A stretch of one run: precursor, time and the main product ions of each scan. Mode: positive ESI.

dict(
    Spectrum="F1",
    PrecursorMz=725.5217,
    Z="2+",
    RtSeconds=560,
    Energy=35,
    data=[(124.0807,10),(133.0858,100),(147.3499,15),(147.3599,30),(147.3702,13),(147.3796,11),(173.4595,62),(177.1121,73),(199.1252,14),(221.1382,22),(265.1649,9),(319.3682,10),(328.7928,8),(341.3407,14),(385.3672,8),(409.0674,8),(656.1071,9),(717.5134,10),(725.5251,11),(828.5178,9),(843.9042,11),(872.5445,10),(899.5423,9),(915.7899,9),(1004.6147,11),(1037.7795,10),(1081.7891,10),(1213.8640,12)]
)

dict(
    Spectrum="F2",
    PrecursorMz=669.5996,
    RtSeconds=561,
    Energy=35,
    data=[(163.0681,1),(199.0471,1),(269.1208,1),(277.0942,1),(297.7134,1),(430.8707,1),(669.5994,100)]
)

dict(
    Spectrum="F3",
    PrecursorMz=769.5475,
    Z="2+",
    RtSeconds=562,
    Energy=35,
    data=[(131.0704,8),(133.0858,80),(134.0896,6),(151.1569,6),(151.3559,6),(173.4625,100),(177.1122,54),(179.3746,6),(199.1254,16),(216.0687,6),(221.1384,26),(243.1524,9),(246.0742,7),(251.6645,10),(304.9217,8),(309.1919,9),(341.3425,14),(385.3666,7),(501.0953,8),(761.5325,10),(769.5440,17),(1168.8479,11),(1180.7196,10)]
)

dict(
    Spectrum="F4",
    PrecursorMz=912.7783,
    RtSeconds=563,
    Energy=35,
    data=[(102.1321,55),(109.9434,53),(120.1185,60),(122.9851,61),(127.1529,61),(135.1166,68),(147.8137,63),(156.8843,74),(183.2296,73),(189.1186,71),(201.9700,84),(209.2639,75),(218.9823,75),(226.1736,79),(232.8461,85),(274.0899,87),(294.7859,75),(401.8885,79),(694.6220,100),(754.8128,98),(802.3840,94),(857.6854,99)]
)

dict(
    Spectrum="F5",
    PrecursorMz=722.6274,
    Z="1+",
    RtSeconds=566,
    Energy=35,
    data=[(340.2853,1),(369.3552,2),(722.6334,100)]
)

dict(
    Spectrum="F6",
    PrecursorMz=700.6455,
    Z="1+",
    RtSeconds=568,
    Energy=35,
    data=[(81.0703,3),(83.0860,4),(86.0604,2),(95.0861,7),(97.1016,2),(109.1019,3),(111.1174,2),(252.2708,6),(254.2856,2),(264.2707,25),(265.2547,7),(270.2817,3),(282.2814,39),(300.2922,12),(400.3820,3),(424.3821,2),(442.3929,3),(628.6041,2),(634.6187,2),(646.6183,10),(664.6298,24),(682.6401,100),(700.6511,23)]
)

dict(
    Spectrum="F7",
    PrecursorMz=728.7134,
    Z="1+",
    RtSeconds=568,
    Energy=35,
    data=[(89.0602,100),(107.0966,19),(133.0868,67),(162.8171,16),(177.1134,19),(202.1076,18),(238.8176,18),(246.2856,18),(341.3447,26),(367.3398,19),(369.3557,62),(371.3648,21),(395.3805,18),(460.2740,20),(460.3679,21),(665.5839,19),(711.5638,30),(728.7057,33)]
)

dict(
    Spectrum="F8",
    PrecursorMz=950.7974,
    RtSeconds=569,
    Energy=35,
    data=[(106.1176,61),(122.0741,53),(122.0794,55),(133.0859,67),(571.7826,100),(667.6335,98)]
)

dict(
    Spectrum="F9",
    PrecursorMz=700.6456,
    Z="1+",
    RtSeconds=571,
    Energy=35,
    data=[(81.0704,4),(89.0603,4),(95.0861,6),(97.1017,3),(109.1019,4),(133.0869,3),(252.2704,7),(254.2855,2),(264.2706,21),(265.2547,7),(270.2809,2),(282.2814,39),(300.2920,11),(318.3022,2),(369.3548,2),(400.3808,2),(634.6188,3),(646.6190,13),(664.6295,25),(682.6401,100),(700.6509,22)]
)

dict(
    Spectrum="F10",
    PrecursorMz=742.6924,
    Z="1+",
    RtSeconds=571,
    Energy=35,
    data=[(98.9561,30),(107.0853,32),(107.9112,34),(129.0829,45),(177.9454,50),(185.8378,44),(227.0150,45),(229.7608,46),(301.8852,48),(311.2945,57),(468.3763,65),(469.3814,100),(668.7845,61)]
)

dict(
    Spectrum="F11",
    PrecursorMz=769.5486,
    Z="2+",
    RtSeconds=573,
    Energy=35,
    data=[(133.0859,67),(142.2134,6),(146.4958,7),(146.9958,6),(150.4165,6),(152.2119,6),(173.4585,100),(175.0968,9),(177.1124,25),(205.6280,7),(212.7264,7),(221.1383,21),(231.3523,7),(243.1513,8),(263.9626,9),(295.8297,8),(299.0007,7),(303.1904,8),(372.2328,8),(387.6139,10),(630.8619,8),(769.5471,13),(782.1168,8),(789.9609,8),(905.6001,8),(1036.4725,8),(1089.1040,9),(1129.9073,8)]
)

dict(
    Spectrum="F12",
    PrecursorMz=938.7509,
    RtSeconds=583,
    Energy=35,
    data=[(96.9912,5),(107.8775,6),(109.9008,8),(148.9731,7),(155.8392,7),(202.8607,9),(236.0199,9),(263.9993,13),(336.7824,10),(340.7291,10),(450.3319,9),(455.1468,11),(468.6974,11),(938.7499,100)]
)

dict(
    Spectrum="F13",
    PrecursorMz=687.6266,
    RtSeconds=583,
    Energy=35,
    data=[(89.0595,3),(117.9372,1),(133.0859,2),(177.1119,1),(215.7571,1),(227.8691,1),(326.3960,1),(369.3524,1),(369.9044,1),(499.6078,1),(583.4205,1),(619.5261,1),(669.4406,1),(669.7038,3),(687.6262,100)]
)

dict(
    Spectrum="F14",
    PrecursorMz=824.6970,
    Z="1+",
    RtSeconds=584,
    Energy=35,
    data=[(114.0896,31),(187.8151,43),(331.8889,44),(339.1071,40),(523.4012,57),(525.4054,100),(663.8522,50)]
)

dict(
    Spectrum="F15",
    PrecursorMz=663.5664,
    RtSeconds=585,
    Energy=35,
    data=[(135.1166,3),(161.1318,3),(243.1320,3),(250.3008,3),(251.0466,3),(327.0779,42),(369.3527,5),(383.1415,52),(439.2035,66),(495.2663,100),(551.3286,55),(605.0630,3),(607.3911,69),(620.9079,3)]
)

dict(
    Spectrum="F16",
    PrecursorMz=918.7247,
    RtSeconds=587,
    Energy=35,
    data=[(136.1456,42),(156.1428,49),(210.1894,61),(461.7883,70),(593.8676,60),(624.5900,65),(918.7181,100)]
)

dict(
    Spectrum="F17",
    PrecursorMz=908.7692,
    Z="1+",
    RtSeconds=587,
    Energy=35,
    data=[(98.9840,1),(100.0755,1),(100.9725,1),(100.9764,1),(133.0860,1),(150.1158,1),(158.1171,1),(176.1280,11),(194.1386,23),(246.8974,1),(256.0944,10),(274.1050,11),(361.0241,1),(393.0459,1),(435.4440,1),(577.5198,3),(591.4990,2),(617.5142,3),(679.4011,1),(908.7679,100)]
)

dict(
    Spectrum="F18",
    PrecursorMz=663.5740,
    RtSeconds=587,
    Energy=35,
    data=[(84.8774,4),(327.0781,43),(366.1861,3),(369.3524,8),(383.1416,48),(439.2037,59),(453.0018,3),(495.2664,100),(500.0785,3),(516.9027,3),(551.3284,60),(607.3914,63)]
)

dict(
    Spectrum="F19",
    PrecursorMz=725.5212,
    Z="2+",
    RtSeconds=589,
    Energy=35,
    data=[(127.9815,5),(131.0701,6),(133.0858,36),(140.5408,5),(143.8235,6),(157.1086,5),(168.1638,6),(173.4562,39),(173.4659,35),(173.6337,5),(176.4913,5),(177.1122,17),(185.8542,5),(199.1250,10),(217.1457,7),(221.1385,9),(229.6519,8),(243.1513,6),(295.3644,6),(341.3417,8),(369.3525,100),(386.3686,7),(466.4873,6),(481.8603,6),(699.5670,7),(819.6661,8),(961.1165,7),(1334.1838,6)]
)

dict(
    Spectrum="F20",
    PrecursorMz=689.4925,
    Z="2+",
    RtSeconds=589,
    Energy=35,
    data=[(124.1773,13),(129.3292,19),(133.0857,73),(134.0895,17),(138.6908,15),(156.5108,18),(173.4567,100),(173.4661,60),(173.5661,19),(177.1123,47),(187.9662,16),(196.4514,18),(201.3754,16),(214.3669,16),(216.5690,20),(221.1386,21),(229.0277,15),(264.2679,48),(364.1472,20),(375.1014,20),(544.0473,20),(563.5368,29),(672.6259,32),(691.6189,31),(726.0095,19),(877.6848,23),(1165.8164,22)]
)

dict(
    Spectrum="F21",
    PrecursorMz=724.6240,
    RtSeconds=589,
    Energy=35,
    data=[(89.0601,22),(133.0865,23),(198.0810,15),(234.2453,14),(311.3383,21),(335.4129,13),(357.2972,13),(369.3551,100),(431.7657,16),(443.4162,15),(724.6307,41)]
)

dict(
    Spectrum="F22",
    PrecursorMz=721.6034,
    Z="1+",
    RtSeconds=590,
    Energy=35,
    data=[(95.1019,5),(108.9181,5),(130.0660,100),(135.0919,4),(144.0450,7),(149.0952,4),(264.2700,8),(340.3029,97),(356.2976,15),(366.3192,58),(382.3145,20),(435.2085,4),(515.5679,4),(630.6248,5),(689.6694,4)]
)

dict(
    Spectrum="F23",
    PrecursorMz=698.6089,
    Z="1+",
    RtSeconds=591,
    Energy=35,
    data=[(81.0704,8),(93.0704,4),(95.0861,9),(97.1018,3),(105.0705,3),(107.0862,5),(109.1019,8),(119.0863,3),(121.1020,5),(123.1177,3),(133.1020,5),(135.1178,10),(147.1178,17),(149.1336,5),(161.1336,14),(175.1495,8),(201.1652,3),(203.1809,3),(215.1809,5),(233.2283,3),(243.2125,6),(257.2281,4),(259.2445,3),(268.2657,4),(287.2755,3),(369.3136,3),(369.3555,100),(680.6606,9)]
)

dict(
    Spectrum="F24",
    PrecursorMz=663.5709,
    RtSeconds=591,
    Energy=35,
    data=[(86.0964,5),(98.9840,4),(147.1162,5),(245.7643,3),(251.0471,4),(253.9154,3),(325.2748,3),(327.0778,34),(339.1606,3),(341.3516,4),(369.3526,9),(383.1416,45),(439.2036,56),(495.2666,100),(501.3434,3),(504.1253,3),(551.3283,59),(607.3911,63),(645.5599,5),(663.5779,10)]
)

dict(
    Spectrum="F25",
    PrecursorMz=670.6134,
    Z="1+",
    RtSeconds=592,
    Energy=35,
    data=[(173.4604,2),(670.6113,100)]
)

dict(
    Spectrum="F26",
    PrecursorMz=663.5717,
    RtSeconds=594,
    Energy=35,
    data=[(86.0000,3),(98.9842,4),(230.1707,3),(251.0462,4),(264.0490,3),(327.0780,41),(369.3511,4),(383.1414,42),(389.1138,3),(416.7012,3),(419.1964,3),(439.2037,62),(495.2665,100),(539.1152,3),(551.3287,49),(564.5978,3),(599.3674,3),(607.3906,54),(624.7639,3)]
)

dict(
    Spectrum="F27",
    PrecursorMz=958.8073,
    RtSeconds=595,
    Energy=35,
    data=[(237.0919,19),(290.0107,20),(414.2150,23),(636.9265,21),(676.5685,32),(763.4142,23),(958.8146,100)]
)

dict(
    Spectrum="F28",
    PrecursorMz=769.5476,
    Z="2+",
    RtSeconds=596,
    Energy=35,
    data=[(131.0704,8),(133.0859,100),(173.4596,88),(175.0962,13),(177.1119,47),(184.9043,7),(199.1254,7),(221.1384,27),(243.1514,7),(265.1643,7),(295.5722,7),(309.1922,9),(334.2787,9),(341.3420,9),(353.2184,14),(364.1565,7),(385.3686,11),(402.1874,7),(441.2829,50),(442.2865,9),(492.2573,7),(495.4046,10),(538.5079,7),(677.5328,86),(678.5349,18),(1004.6204,10),(1301.9398,11),(1344.9722,8)]
)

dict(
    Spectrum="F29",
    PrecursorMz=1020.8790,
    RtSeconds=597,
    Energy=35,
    data=[(103.9963,29),(144.0524,41),(155.0474,42),(197.0611,51),(356.3194,52),(423.6555,55),(493.3902,100),(567.5004,66),(895.1260,54),(899.9166,55)]
)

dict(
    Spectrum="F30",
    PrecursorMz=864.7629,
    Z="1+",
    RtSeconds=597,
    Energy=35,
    data=[(95.0854,31),(106.1158,30),(133.0860,100),(144.0862,37),(171.8958,49),(185.9168,42),(190.1362,46),(250.0512,43),(336.1696,46),(374.7295,47),(377.7772,57),(436.2166,52),(545.4553,98),(761.3019,52)]
)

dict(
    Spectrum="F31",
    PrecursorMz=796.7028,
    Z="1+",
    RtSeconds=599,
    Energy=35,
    data=[(86.9963,31),(89.0596,30),(107.8780,36),(112.9473,38),(169.8240,55),(185.2055,54),(447.9242,81),(515.5331,100),(663.6044,72),(678.0715,68),(686.9762,69),(709.3787,94)]
)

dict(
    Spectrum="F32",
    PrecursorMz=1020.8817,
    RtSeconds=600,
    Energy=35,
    data=[(121.9434,42),(314.2509,54),(335.7682,61),(493.3885,88),(504.8416,62),(533.4196,63),(603.5348,100),(615.4990,88),(827.2280,67),(1020.8908,76)]
)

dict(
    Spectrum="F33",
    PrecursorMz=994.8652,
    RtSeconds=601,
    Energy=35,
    data=[(107.0148,18),(114.1515,21),(133.0859,50),(192.9524,28),(220.9201,33),(373.3687,39),(491.3737,33),(493.3895,49),(577.5184,100),(615.4965,53)]
)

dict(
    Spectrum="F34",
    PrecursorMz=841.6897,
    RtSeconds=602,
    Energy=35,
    data=[(89.0596,4),(96.1024,3),(110.9521,4),(123.8800,5),(129.0528,4),(130.0653,8),(145.8810,5),(184.0732,12),(187.7950,6),(214.8077,6),(280.1092,6),(312.8560,6),(344.3716,7),(443.9522,7),(646.2375,8),(841.6866,100)]
)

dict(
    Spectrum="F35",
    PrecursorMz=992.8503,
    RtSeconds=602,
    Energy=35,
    data=[(103.8961,10),(117.9906,13),(133.0858,69),(133.0905,14),(168.8027,17),(177.1124,43),(193.1368,16),(277.2167,33),(287.7924,20),(310.7514,17),(321.8158,19),(332.1599,17),(334.6646,18),(341.3422,28),(356.2914,17),(428.3456,19),(493.3897,100),(533.4219,92),(538.4509,20),(603.5352,58),(615.4991,84),(664.1670,20),(933.3741,18)]
)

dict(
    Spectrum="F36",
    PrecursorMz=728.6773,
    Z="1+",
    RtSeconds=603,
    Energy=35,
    data=[(83.0861,3),(86.0606,2),(93.0703,2),(95.0862,5),(97.1019,3),(109.1019,3),(280.3023,7),(282.3178,3),(292.3022,30),(293.2863,7),(298.3128,3),(310.3130,47),(328.3238,13),(364.3615,2),(368.3204,2),(400.3835,2),(424.3835,2),(662.6506,3),(674.6500,13),(692.6616,25),(710.6721,100),(728.6827,22)]
)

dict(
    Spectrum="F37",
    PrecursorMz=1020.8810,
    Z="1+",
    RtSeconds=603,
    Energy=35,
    data=[(109.9758,42),(116.9272,49),(144.8365,67),(149.9843,49),(150.1493,47),(163.8452,50),(183.0408,54),(185.0191,57),(345.0644,57),(351.9060,55),(369.9647,67),(387.0420,56),(458.7062,58),(493.3885,81),(509.7291,71),(537.6074,67),(603.5361,100),(615.4966,65),(719.0433,65)]
)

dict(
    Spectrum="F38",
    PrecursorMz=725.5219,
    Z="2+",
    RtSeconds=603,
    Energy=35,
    data=[(133.0856,100),(140.8285,10),(147.3347,12),(147.3447,17),(147.3549,34),(147.3655,24),(147.3748,20),(147.3848,12),(147.3925,10),(160.1726,10),(173.4568,53),(173.4664,30),(177.1122,49),(185.7599,10),(221.1385,26),(228.0141,13),(228.5313,11),(243.5898,12),(292.9905,12),(341.3416,21),(342.3449,12),(350.1301,11),(369.3525,45),(380.6558,13),(407.1799,15),(692.3456,13),(825.5801,13),(961.5974,14)]
)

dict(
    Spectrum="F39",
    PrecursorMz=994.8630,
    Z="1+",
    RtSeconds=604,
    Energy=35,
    data=[(117.9026,29),(125.9231,26),(250.3018,35),(301.2849,40),(467.6934,40),(493.3885,60),(577.5184,100)]
)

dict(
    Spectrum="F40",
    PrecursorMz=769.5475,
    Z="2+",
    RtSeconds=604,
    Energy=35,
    data=[(131.0703,8),(133.0858,100),(146.0929,9),(173.4547,22),(173.4637,95),(177.1120,33),(180.4276,9),(183.7458,8),(221.1382,28),(243.1513,9),(309.1899,14),(341.1273,12),(341.3413,14),(385.3693,15),(468.3773,19),(538.2213,11),(551.1443,10),(580.5374,14),(619.7814,10),(706.6645,12),(769.5439,22),(1004.6171,13),(1124.8217,16),(1168.8416,15),(1256.8966,17),(1269.5688,13),(1345.9637,15)]
)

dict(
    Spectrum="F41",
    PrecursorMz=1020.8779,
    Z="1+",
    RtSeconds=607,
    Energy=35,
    data=[(132.0302,28),(133.0872,26),(186.1345,32),(205.8209,33),(246.1194,37),(410.0155,36),(493.3905,54),(603.5359,100),(630.3330,40),(803.1488,39),(951.5415,49)]
)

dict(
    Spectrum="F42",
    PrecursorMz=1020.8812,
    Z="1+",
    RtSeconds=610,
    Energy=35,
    data=[(102.8663,43),(147.9525,53),(150.9339,57),(151.9071,53),(213.2050,67),(243.7466,66),(244.9237,69),(264.2700,86),(272.3433,78),(284.1255,72),(603.5357,100)]
)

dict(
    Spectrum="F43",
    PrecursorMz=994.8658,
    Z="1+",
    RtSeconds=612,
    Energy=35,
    data=[(136.1237,65),(160.8617,68),(225.7681,81),(341.4157,72),(526.0442,87),(528.6240,100),(610.1230,86),(977.7277,84)]
)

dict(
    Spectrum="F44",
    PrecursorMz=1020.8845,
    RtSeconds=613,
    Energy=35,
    data=[(128.1612,49),(150.8610,54),(364.7405,91),(365.4165,72),(468.4299,77),(487.0974,83),(603.7867,91),(996.8430,100)]
)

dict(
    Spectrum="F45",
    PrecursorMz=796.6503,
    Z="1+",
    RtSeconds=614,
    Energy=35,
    data=[(130.0649,70),(144.0807,2),(227.2007,3),(340.3002,100),(796.6584,3)]
)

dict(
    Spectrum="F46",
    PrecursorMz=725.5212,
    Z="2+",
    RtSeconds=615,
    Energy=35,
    data=[(133.0858,60),(134.0893,14),(147.3333,13),(147.3415,16),(147.3522,28),(147.3622,44),(147.3724,24),(172.1812,14),(173.4621,100),(177.1120,45),(221.1379,16),(250.2533,25),(267.4670,14),(268.2626,19),(286.2753,19),(291.6425,14),(369.3521,22),(378.9834,15),(423.3332,15),(453.6790,13),(457.6596,15),(469.8105,17),(477.6396,16),(658.6112,60),(708.6849,64),(768.0404,18),(849.2554,17),(1066.3308,17)]
)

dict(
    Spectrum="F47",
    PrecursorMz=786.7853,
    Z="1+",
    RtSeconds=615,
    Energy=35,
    data=[(105.0696,7),(682.7222,4),(786.7848,100)]
)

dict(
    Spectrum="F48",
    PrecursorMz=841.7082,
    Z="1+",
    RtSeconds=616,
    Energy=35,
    data=[(130.0649,55),(340.3002,100),(341.3049,2)]
)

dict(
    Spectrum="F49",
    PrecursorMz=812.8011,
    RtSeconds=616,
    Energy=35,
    data=[(105.0696,6),(227.1280,1),(511.3997,1),(708.7382,3),(812.8007,100)]
)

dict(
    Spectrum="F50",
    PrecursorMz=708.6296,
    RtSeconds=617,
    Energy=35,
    data=[(81.0702,3),(89.0601,3),(95.0860,3),(135.1174,3),(147.1178,5),(161.1334,2),(175.1487,2),(227.2023,5),(277.2179,4),(327.0806,20),(369.3553,34),(383.1444,35),(383.3347,42),(439.2072,53),(495.2280,3),(495.2704,100),(551.3332,46),(607.3961,48),(663.4592,73),(690.6433,3)]
)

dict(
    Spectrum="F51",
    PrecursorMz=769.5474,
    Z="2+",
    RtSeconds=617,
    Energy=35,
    data=[(133.0858,100),(134.0889,9),(162.9305,9),(163.5722,9),(173.4561,67),(173.4661,59),(177.1121,53),(221.1385,30),(243.1506,11),(245.5918,8),(252.0746,10),(300.1504,9),(341.3416,16),(353.6983,9),(385.3680,19),(397.8224,11),(408.0567,9),(500.3079,11),(550.2060,10),(584.8984,10),(761.5361,15),(769.5471,25),(814.7486,10),(828.5142,12),(949.7179,11),(992.7703,12),(1213.8801,12),(1256.8955,15)]
)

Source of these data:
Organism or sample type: Homo sapiens
Mass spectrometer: Obitrap ID-X Tribrid
Sample: time: 834 days post-mortem; clinical group: deceased body donor; material: tibial bone; method: reversed-phase C18, positive ESI, lipidomics; decomposition stage: Skeletonised
Study: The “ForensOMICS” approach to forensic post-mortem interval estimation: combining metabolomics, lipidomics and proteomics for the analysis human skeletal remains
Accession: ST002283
